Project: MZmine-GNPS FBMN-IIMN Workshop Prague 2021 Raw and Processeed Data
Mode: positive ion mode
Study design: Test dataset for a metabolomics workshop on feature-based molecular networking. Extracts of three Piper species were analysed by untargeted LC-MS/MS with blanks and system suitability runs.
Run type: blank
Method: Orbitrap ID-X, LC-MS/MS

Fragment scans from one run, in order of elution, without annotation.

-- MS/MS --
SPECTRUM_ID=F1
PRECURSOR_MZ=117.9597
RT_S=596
peak_mz Height
58.0652 999
59.0730 690
59.9303 22
70.0651 12
76.9330 68
94.9436 35
95.0491 12

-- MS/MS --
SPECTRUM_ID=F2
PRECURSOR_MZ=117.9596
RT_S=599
peak_mz Height
58.0649 999
59.0727 678
59.9300 22
76.9327 61
94.9431 30

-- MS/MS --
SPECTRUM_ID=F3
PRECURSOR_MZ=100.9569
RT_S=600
peak_mz Height
58.0285 51
59.0600 999
60.0440 127

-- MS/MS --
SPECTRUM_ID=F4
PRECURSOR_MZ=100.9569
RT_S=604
peak_mz Height
58.0286 50
59.0319 28
59.0601 999
60.0441 160

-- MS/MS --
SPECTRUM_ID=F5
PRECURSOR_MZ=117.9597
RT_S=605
peak_mz Height
58.0649 999
59.0727 678
59.9300 33
76.9326 75
94.9432 35
95.0489 15

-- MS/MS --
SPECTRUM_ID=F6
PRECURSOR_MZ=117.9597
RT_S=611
peak_mz Height
58.0650 999
59.0728 682
59.9300 24
76.9327 63
94.9434 26
95.0490 12

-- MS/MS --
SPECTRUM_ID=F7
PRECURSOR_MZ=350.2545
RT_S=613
peak_mz Height
75.0258 37
77.0415 43
87.0622 219
89.0594 55
91.0208 91
105.0727 607
107.0520 67
109.0311 169
115.0935 799
117.0729 52
128.0893 41
133.1040 999
135.0834 157
143.0884 408
156.1198 78
160.9099 30
171.1197 386

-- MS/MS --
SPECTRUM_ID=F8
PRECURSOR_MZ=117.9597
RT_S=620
peak_mz Height
58.0653 999
59.0731 684
59.9304 28
70.0653 11
76.9332 65
94.9439 32
95.0495 17

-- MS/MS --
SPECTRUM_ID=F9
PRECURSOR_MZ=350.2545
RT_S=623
peak_mz Height
75.0256 34
87.0621 202
91.0206 91
93.0361 35
103.0568 43
105.0727 521
107.0521 65
109.0312 125
115.0935 730
117.0728 35
128.0884 35
133.1040 999
135.0832 197
143.0885 364
156.1199 62
171.1199 334
283.9676 30
324.7896 27

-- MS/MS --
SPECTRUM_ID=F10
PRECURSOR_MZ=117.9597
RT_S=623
peak_mz Height
58.0649 999
59.0727 671
59.9300 27
76.9327 69
94.9432 34
95.0489 19

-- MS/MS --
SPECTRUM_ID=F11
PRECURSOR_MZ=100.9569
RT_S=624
peak_mz Height
58.0289 42
59.0322 51
59.0605 999
60.0445 138

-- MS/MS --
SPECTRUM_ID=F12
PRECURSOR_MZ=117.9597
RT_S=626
peak_mz Height
58.0649 999
59.0727 654
59.9300 29
70.0647 12
76.9326 77
94.9432 38
95.0488 11

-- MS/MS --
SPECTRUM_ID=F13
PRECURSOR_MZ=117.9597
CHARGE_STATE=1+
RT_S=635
peak_mz Height
58.0649 999
59.0727 639
59.9299 28
70.0647 12
76.9327 73
94.9432 34
95.0488 24

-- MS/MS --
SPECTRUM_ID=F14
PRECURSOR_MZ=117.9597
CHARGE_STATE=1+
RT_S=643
peak_mz Height
58.0652 999
59.0731 675
59.9303 31
70.0652 13
76.9331 75
88.0757 11
94.9438 36
95.0494 18

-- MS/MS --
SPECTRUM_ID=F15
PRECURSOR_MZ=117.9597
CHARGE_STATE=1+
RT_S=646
peak_mz Height
58.0649 999
59.0727 685
59.9300 29
70.0649 10
76.9326 70
94.9431 37
95.0488 19

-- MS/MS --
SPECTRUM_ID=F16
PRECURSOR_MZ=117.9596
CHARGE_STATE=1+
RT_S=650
peak_mz Height
58.0649 999
59.0727 692
59.9300 35
70.0647 13
76.9326 84
94.9432 36
95.0486 15
115.9637 13

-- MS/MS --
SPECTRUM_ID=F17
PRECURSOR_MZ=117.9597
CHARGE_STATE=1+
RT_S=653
peak_mz Height
58.0649 999
59.0728 662
59.9300 30
70.0648 14
76.9327 73
94.9433 39
95.0491 20
115.9641 12

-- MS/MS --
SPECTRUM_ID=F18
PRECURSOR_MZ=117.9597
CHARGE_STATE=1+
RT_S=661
peak_mz Height
58.0649 999
59.0727 679
59.9300 33
76.9327 78
94.9432 39
95.0487 17
115.9638 12

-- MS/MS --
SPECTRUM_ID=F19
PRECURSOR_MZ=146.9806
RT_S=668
peak_mz Height
64.9270 999
77.0382 17
78.9967 25
79.0539 101
91.0540 14
95.0487 33
97.0074 13
104.0493 10
105.9535 154
106.0647 26
119.0605 12
123.9640 101
124.0146 45
131.0597 11
132.0679 53

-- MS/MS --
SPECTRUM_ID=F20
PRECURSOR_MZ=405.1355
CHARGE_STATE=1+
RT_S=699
peak_mz Height
66.9578 25
90.0285 29
113.9638 31
115.9638 999
128.0000 85
130.9996 62
133.9744 92
139.9875 25
139.9998 73
142.9999 89
145.0156 160
155.0365 73
155.9944 57
169.0531 32
180.9176 26
181.0524 42
211.0989 47
213.9314 128
227.8053 25
231.9399 28
393.1697 30
393.2305 31

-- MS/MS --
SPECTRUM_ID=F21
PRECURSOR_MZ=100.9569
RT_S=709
peak_mz Height
58.0289 33
59.0605 999
60.0445 102

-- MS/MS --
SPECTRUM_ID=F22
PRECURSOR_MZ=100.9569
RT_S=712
peak_mz Height
58.0288 59
59.0322 25
59.0605 999
60.0446 121

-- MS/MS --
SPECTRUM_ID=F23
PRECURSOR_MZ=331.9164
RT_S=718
peak_mz Height
68.9471 50
91.0538 999
121.1635 57
145.9595 51
240.2685 287
256.9573 54
285.8518 100

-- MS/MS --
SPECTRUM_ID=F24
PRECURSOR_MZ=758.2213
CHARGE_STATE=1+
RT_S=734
peak_mz Height
85.0042 37
89.0494 49
91.0571 215
118.0140 59
149.0449 502
167.0558 189
174.1834 70
178.0049 87
221.0844 288
225.0430 324
239.0949 273
281.0517 558
285.0098 156
299.0623 999
324.9869 119
341.0181 162
344.9762 471
355.0703 159
359.0290 644
415.0372 145
418.9980 96

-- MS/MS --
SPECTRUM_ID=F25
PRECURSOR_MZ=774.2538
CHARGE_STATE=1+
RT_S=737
peak_mz Height
91.0570 215
111.1226 51
118.9023 48
129.0625 47
149.0450 193
151.1680 58
180.0611 67
214.9986 66
223.0638 219
225.0429 316
227.0220 85
231.1291 74
257.8625 71
268.9796 262
281.0525 286
285.0103 999
291.0874 73
299.0622 792
303.0209 83
341.0178 241
355.0699 676
359.0286 736
382.7797 77
486.8098 72

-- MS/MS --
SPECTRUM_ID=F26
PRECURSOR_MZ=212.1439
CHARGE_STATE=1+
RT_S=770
peak_mz Height
53.9386 65
86.0511 64
88.9523 153
110.0598 196
119.9566 107
120.0808 66
120.9610 63
124.0762 88
196.1124 77
212.1433 999

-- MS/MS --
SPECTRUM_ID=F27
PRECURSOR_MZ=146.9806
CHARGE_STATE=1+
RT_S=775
peak_mz Height
64.9274 999
79.0544 48
82.9381 10
95.0494 16
105.9542 165
106.0655 14
123.9649 107
132.0688 17

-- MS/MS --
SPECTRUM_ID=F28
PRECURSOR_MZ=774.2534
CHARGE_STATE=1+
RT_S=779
peak_mz Height
91.0570 221
114.0731 29
133.1335 27
149.0446 212
161.0742 27
167.0556 91
221.0846 39
223.0637 139
225.0429 211
227.0217 64
239.0932 50
266.9996 39
268.9782 267
281.0519 286
283.0303 48
285.0098 999
299.0622 581
303.0190 61
324.9882 46
341.0186 207
342.9978 35
355.0696 760
359.0283 652
373.0793 40
504.1370 35

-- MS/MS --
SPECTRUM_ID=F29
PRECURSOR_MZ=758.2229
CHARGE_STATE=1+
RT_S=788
peak_mz Height
91.0569 157
114.0727 27
149.0444 562
167.0548 206
221.0845 251
224.9845 25
225.0428 237
227.0229 62
239.0949 212
259.9189 22
268.9792 54
281.0514 399
283.0284 52
285.0096 227
299.0616 999
313.1493 23
324.9861 102
326.9672 37
333.2921 23
341.0179 215
342.9943 51
344.9757 290
355.0695 125
359.0281 598
415.0361 147
514.6711 28
660.7817 31

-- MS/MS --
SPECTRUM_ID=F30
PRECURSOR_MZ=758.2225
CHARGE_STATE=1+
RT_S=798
peak_mz Height
91.0572 171
98.9394 13
114.0727 19
148.8340 19
149.0449 569
167.0555 247
221.0847 308
223.0644 22
225.0432 314
227.0222 88
239.0950 244
268.9785 74
281.0255 13
281.0519 522
283.0304 55
285.0100 222
299.0620 999
324.9839 56
341.0182 250
342.9978 38
344.9760 398
355.0694 141
359.0282 681
415.0363 167
418.9944 41

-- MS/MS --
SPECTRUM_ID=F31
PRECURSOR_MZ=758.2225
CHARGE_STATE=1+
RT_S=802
peak_mz Height
91.0566 170
114.0725 28
126.8714 13
149.0441 557
167.0548 243
175.0528 18
221.0841 292
223.0624 25
225.0426 272
227.0213 86
239.0945 241
268.9789 54
281.0509 489
283.0292 61
285.0098 198
299.0617 999
324.9865 75
326.9659 38
341.0183 227
342.9956 49
344.9760 408
355.0699 144
359.0281 592
415.0380 150
418.9938 52
460.9469 23
474.5262 23
474.9995 25

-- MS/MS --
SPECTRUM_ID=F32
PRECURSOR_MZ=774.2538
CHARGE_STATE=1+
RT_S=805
peak_mz Height
91.0572 270
114.0733 47
149.0447 245
167.0553 108
221.0860 59
223.0639 197
225.0433 313
227.0223 107
239.0948 36
243.8588 26
266.9995 53
268.9785 245
281.0516 361
283.0310 51
285.0101 999
299.0620 804
303.0205 75
320.6603 26
324.9845 54
341.0176 236
342.9987 44
344.9755 37
355.0695 810
359.0282 734
439.8655 24
450.7524 28
484.1140 25
486.5800 26

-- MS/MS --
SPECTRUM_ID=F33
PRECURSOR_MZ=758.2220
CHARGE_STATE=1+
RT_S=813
peak_mz Height
91.0572 183
114.0731 25
149.0448 606
167.0555 257
221.0845 278
223.0643 32
225.0431 313
227.0224 84
229.0028 17
239.0952 221
266.9999 18
268.9789 69
281.0518 434
283.0317 65
285.0100 198
299.0619 999
324.9865 57
326.9676 34
341.0180 234
342.9971 38
344.9762 347
355.0689 156
359.0281 607
415.0370 163
418.9953 41
429.0879 25
460.9442 24
474.9955 17

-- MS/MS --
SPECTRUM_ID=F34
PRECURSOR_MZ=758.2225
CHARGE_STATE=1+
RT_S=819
peak_mz Height
91.0572 188
114.0732 22
149.0448 563
167.0555 251
221.0848 303
223.0644 22
225.0431 310
227.0222 97
239.0953 244
268.9788 66
281.0518 458
283.0312 75
285.0106 204
299.0621 999
303.0217 19
324.9859 59
326.9669 62
339.0429 13
341.0183 265
341.0641 18
342.9966 49
344.9765 369
355.0695 163
359.0284 667
367.9923 14
415.0381 171
418.9953 54
460.9546 17

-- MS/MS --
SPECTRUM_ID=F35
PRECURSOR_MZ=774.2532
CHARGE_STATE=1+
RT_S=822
peak_mz Height
91.0571 269
114.0729 42
149.0446 194
152.9872 18
153.0180 16
167.0555 94
221.0845 59
223.0638 180
225.0430 312
227.0224 81
239.0940 29
267.0005 31
268.9783 292
281.0515 319
283.0306 54
285.0099 999
285.0389 15
299.0619 763
303.0203 76
324.9857 56
339.0385 33
341.0177 262
342.9987 34
344.9763 62
355.0695 886
359.0281 755
373.0805 34
465.2871 21

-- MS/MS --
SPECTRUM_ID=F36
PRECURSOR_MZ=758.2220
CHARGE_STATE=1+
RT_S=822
peak_mz Height
91.0577 360
149.0456 919
150.0461 125
151.0425 157
167.0564 425
221.0862 364
225.0444 383
239.0969 325
281.0535 480
282.0546 173
283.0511 210
285.0123 214
287.0098 161
299.0638 999
300.0652 388
301.0619 615
341.0196 222
342.0212 127
343.0178 169
344.9788 322
345.9800 223
346.9773 276
355.0725 139
359.0305 548
360.0307 281
361.0283 537
415.0405 141
417.0379 210

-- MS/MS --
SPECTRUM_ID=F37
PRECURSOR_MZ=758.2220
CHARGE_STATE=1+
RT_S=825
peak_mz Height
91.0571 164
114.0731 34
149.0446 545
167.0553 255
221.0843 253
223.0625 23
225.0429 278
227.0219 74
239.0694 18
239.0949 251
268.9784 41
281.0512 409
283.0306 52
285.0096 205
299.0616 999
324.9865 78
326.9668 46
340.9742 16
341.0176 205
342.9974 45
344.9757 352
355.0692 145
359.0279 644
399.0069 25
400.9859 21
415.0365 155
418.9938 34
460.9507 19

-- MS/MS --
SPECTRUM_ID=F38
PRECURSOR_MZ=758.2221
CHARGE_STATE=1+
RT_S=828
peak_mz Height
91.0569 194
114.0729 39
149.0444 589
167.0550 254
209.0113 25
221.0843 311
225.0427 290
227.0220 85
239.0694 18
239.0947 251
266.9997 19
268.9784 52
281.0511 460
283.0300 58
285.0096 216
299.0615 999
303.0179 15
324.9859 75
326.9669 38
341.0177 247
342.9970 37
344.9755 361
355.0686 177
359.0276 696
400.9857 17
415.0355 163
418.9952 47
728.0639 14

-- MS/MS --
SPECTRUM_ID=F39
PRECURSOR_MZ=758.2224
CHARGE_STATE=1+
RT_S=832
peak_mz Height
91.0573 179
114.0733 40
149.0448 566
167.0555 255
209.0126 18
221.0846 292
223.0644 21
225.0431 320
227.0220 76
239.0953 243
266.9985 21
268.9788 48
281.0516 480
283.0310 77
285.0099 214
299.0618 999
303.0200 18
324.9860 62
326.9662 51
341.0178 220
342.9970 59
344.9760 371
355.0692 140
359.0279 636
400.9839 19
415.0367 155
418.9951 44
460.9510 18

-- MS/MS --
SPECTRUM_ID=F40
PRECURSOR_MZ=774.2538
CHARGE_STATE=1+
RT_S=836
peak_mz Height
91.0567 253
114.0727 54
149.0444 200
167.0551 100
184.8744 18
209.0111 24
221.0841 66
223.0635 176
225.0428 296
227.0222 81
239.0945 24
267.0003 41
268.9784 276
281.0511 299
283.0305 71
285.0096 999
299.0617 676
303.0202 78
324.9858 55
339.0375 27
341.0177 249
342.9980 48
344.9745 48
355.0693 829
359.0280 688
382.0471 19

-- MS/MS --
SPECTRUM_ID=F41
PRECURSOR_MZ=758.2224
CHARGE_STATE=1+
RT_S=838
peak_mz Height
91.0573 187
114.0733 36
149.0449 623
167.0556 271
209.0119 14
221.0848 288
223.0640 27
225.0434 301
227.0227 88
239.0953 241
268.9789 50
281.0520 484
283.0312 55
285.0105 222
299.0622 999
303.0196 18
324.9868 86
326.9673 42
341.0181 235
342.9971 51
344.9763 375
355.0698 151
359.0284 681
415.0372 166
418.9948 42
429.0896 20
460.9498 23
475.0034 17

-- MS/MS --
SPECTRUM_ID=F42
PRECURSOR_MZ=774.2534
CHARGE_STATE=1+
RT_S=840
peak_mz Height
91.0573 286
114.0733 54
149.0448 211
167.0557 107
209.0117 21
221.0842 53
223.0639 187
225.0429 282
227.0219 92
239.0959 37
266.9995 21
268.9783 272
281.0512 325
283.0307 80
285.0097 999
299.0616 672
303.0202 88
324.9857 80
339.0359 34
341.0175 265
342.9975 51
344.9750 58
355.0688 808
359.0276 663
373.0807 20
415.0365 25
429.0901 33
512.6162 20

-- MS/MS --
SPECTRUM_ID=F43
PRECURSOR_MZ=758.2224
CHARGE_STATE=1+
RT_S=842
peak_mz Height
91.0572 165
114.0733 29
149.0448 562
167.0554 241
221.0845 282
223.0639 28
225.0431 291
227.0220 68
229.0022 17
239.0951 224
267.0002 18
268.9788 55
281.0514 464
283.0305 57
285.0099 195
299.0617 999
303.0205 18
324.9865 81
326.9662 51
341.0176 243
342.9966 64
344.9758 363
355.0693 145
359.0278 662
415.0358 143
418.9961 46
429.0887 24
460.9501 16

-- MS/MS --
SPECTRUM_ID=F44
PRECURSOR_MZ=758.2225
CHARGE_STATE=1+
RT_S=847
peak_mz Height
91.0570 266
149.0445 776
150.0449 153
167.0552 315
168.0556 75
221.0843 333
222.0851 132
225.0427 357
226.0432 113
227.0216 99
239.0948 282
240.0954 127
281.0508 514
282.0519 290
285.0094 224
286.0103 113
299.0615 999
300.0621 614
341.0172 235
342.0182 138
344.9756 358
345.9757 268
355.0688 118
356.0697 123
359.0275 596
360.0280 468
415.0366 100
416.0359 149

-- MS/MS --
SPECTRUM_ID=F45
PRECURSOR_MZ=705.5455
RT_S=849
peak_mz Height
87.0391 38
87.0449 135
89.0608 999
90.0643 226
91.0643 73
133.0879 303
134.0915 138
135.0921 92
177.1142 46
210.1262 42

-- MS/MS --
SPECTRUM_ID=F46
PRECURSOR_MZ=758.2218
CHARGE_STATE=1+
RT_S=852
peak_mz Height
91.0570 322
149.0446 803
150.0454 128
151.0416 138
167.0552 344
221.0844 357
222.0852 102
223.0828 117
225.0430 327
239.0952 289
281.0515 436
282.0524 197
283.0490 241
285.0103 204
287.0085 114
299.0620 999
300.0624 427
301.0597 589
341.0184 196
343.0143 178
344.9768 325
345.9767 140
346.9743 251
355.0688 118
359.0281 491
360.0284 232
361.0263 462
417.0360 150

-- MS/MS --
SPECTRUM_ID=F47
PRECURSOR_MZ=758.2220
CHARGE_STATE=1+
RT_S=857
peak_mz Height
91.0573 180
114.0733 32
149.0448 566
167.0555 232
221.0845 293
223.0639 23
225.0430 304
227.0225 75
239.0951 270
266.9995 20
268.9784 65
281.0512 507
283.0305 55
285.0098 217
299.0617 999
303.0211 25
324.9863 80
326.9661 42
341.0175 231
342.9964 41
344.9758 379
355.0692 168
359.0277 654
400.9848 20
415.0363 174
418.9953 48
460.9496 20
475.0014 20

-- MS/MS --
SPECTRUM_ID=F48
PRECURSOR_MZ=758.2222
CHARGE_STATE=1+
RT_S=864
peak_mz Height
91.0573 167
114.0734 34
149.0450 566
167.0556 258
209.0120 16
221.0848 277
223.0646 24
225.0432 297
227.0226 77
239.0953 227
268.9785 51
281.0517 450
283.0308 56
285.0100 201
299.0620 999
303.0204 15
324.9866 64
326.9669 42
341.0182 223
342.9969 48
344.9762 369
355.0696 152
359.0282 641
400.9843 14
415.0368 161
418.9953 37
429.0902 17
475.0025 15

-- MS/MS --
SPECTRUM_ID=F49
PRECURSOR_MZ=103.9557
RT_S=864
peak_mz Height
58.0649 200
60.0807 200
60.9574 430
62.9288 999

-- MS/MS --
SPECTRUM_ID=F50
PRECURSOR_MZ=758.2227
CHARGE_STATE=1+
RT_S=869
peak_mz Height
91.0578 349
149.0459 999
150.0465 257
151.0428 242
167.0565 402
221.0859 385
225.0447 321
226.0453 208
239.0972 246
281.0543 351
282.0547 310
283.0516 312
285.0132 198
299.0643 956
300.0650 769
301.0621 730
302.0631 336
342.0222 165
343.0175 192
344.9806 216
345.9806 210
346.9772 343
347.9761 187
359.0313 450
360.0314 530
361.0297 570
362.0298 298
417.0389 164

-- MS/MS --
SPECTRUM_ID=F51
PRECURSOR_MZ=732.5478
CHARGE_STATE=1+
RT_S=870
peak_mz Height
87.0450 122
89.0608 999
133.0879 508
471.3150 42
552.8160 44
699.9290 45
